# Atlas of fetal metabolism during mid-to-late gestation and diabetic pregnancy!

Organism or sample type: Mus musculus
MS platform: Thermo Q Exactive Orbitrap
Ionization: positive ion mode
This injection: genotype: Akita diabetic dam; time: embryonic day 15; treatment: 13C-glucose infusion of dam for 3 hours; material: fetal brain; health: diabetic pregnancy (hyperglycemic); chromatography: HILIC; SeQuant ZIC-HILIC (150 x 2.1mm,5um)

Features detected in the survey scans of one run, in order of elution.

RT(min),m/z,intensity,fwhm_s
11.02,212.063,6.8e4,20
11.02,212.011,6.3e4,34
11.02,298.187,6.2e4,31
11.02,372.034,5.8e4,20
11.02,257.152,4.7e4,35
11.02,103.087,2.8e4,31
11.02,344.048,2.5e4,14
11.02,189.167,1.3e4,13
11.02,332.053,1.1e4,124
11.02,277.094,9.6e3,93
11.02,421.321,7.2e3,107
11.02,156.025,6.0e3,62
11.02,192.167,6.0e3,66
11.02,300.891,6.0e3,69
11.07,464.080,1.6e5,17
11.07,112.087,7.9e4,139
11.07,175.144,4.6e4,27
11.07,250.038,3.9e4,62
11.07,328.057,2.4e4,17
11.07,189.129,1.8e4,21
11.07,402.226,9.5e3,17
11.07,144.138,6.9e3,27
11.07,81.018,6.8e3,107
11.07,272.019,6.5e3,21
11.07,342.169,6.0e3,27
11.07,178.986,5.9e3,76
11.13,424.101,6.0e4,17
11.13,133.056,3.8e4,28
11.13,133.137,3.5e4,21
11.13,344.184,2.9e4,21
11.13,486.062,2.8e4,17
11.13,446.083,1.5e4,17
11.13,387.139,1.2e4,28
11.13,134.117,7.5e3,28
11.19,155.079,4.2e4,24
11.19,163.108,3.0e4,24
11.19,134.094,2.4e4,28
11.19,218.984,1.7e4,110
11.19,70.066,1.1e4,28
11.19,177.086,6.0e3,31
11.24,177.061,1.4e4,21
11.24,274.175,8.9e3,109
11.31,214.646,1.8e4,28
11.31,262.906,9.8e3,83
11.31,171.053,8.9e3,93
11.31,158.096,6.8e3,121
11.31,140.959,6.0e3,62
11.31,142.938,5.1e3,28
11.31,288.253,4.9e3,45
11.36,240.925,9.5e3,87
11.36,239.932,9.4e3,80
11.36,235.164,8.9e3,18
11.36,410.030,6.6e3,31
11.36,432.886,6.2e3,62
11.42,369.249,1.7e5,28
11.42,242.999,9.6e3,76
11.42,188.958,6.3e3,70
11.42,150.027,5.7e3,14
11.42,215.076,5.5e3,49
11.48,185.128,1.7e5,14
11.48,179.128,1.6e5,14
11.48,100.112,1.1e5,45
11.48,212.174,5.0e4,62
11.48,358.029,3.6e4,24
11.48,406.145,8.8e3,14
11.48,185.990,8.0e3,80
11.48,232.165,5.9e3,14
11.54,357.249,1.7e5,31
11.54,598.067,9.6e4,21
11.54,603.023,3.4e4,21
11.54,405.009,2.2e4,21
11.54,212.123,1.7e4,28
11.54,499.079,1.5e4,14
11.54,625.005,1.2e4,17
11.54,601.076,1.1e4,17
11.54,422.035,9.4e3,21
11.54,136.076,6.1e3,42
11.54,204.086,5.5e3,35
11.60,217.950,1.8e4,87
11.60,375.937,9.8e3,66
11.60,180.904,9.4e3,76
11.60,186.112,8.5e3,103
11.60,586.993,8.5e3,17
11.60,171.088,7.2e3,89
11.60,221.017,6.9e3,83
11.60,174.160,6.3e3,42
11.60,91.054,5.8e3,24
11.60,118.091,5.6e3,32
11.60,152.070,5.6e3,62
11.60,246.242,5.0e3,25
11.60,87.056,4.7e3,45
11.60,213.112,4.6e3,31
11.60,218.110,4.5e3,39
11.65,212.013,7.8e4,24
11.65,372.215,7.2e4,25
11.65,523.997,6.5e4,31
11.65,161.074,5.4e4,14
11.65,161.135,2.8e4,24
11.65,161.184,2.8e4,31
11.65,203.006,2.2e4,100
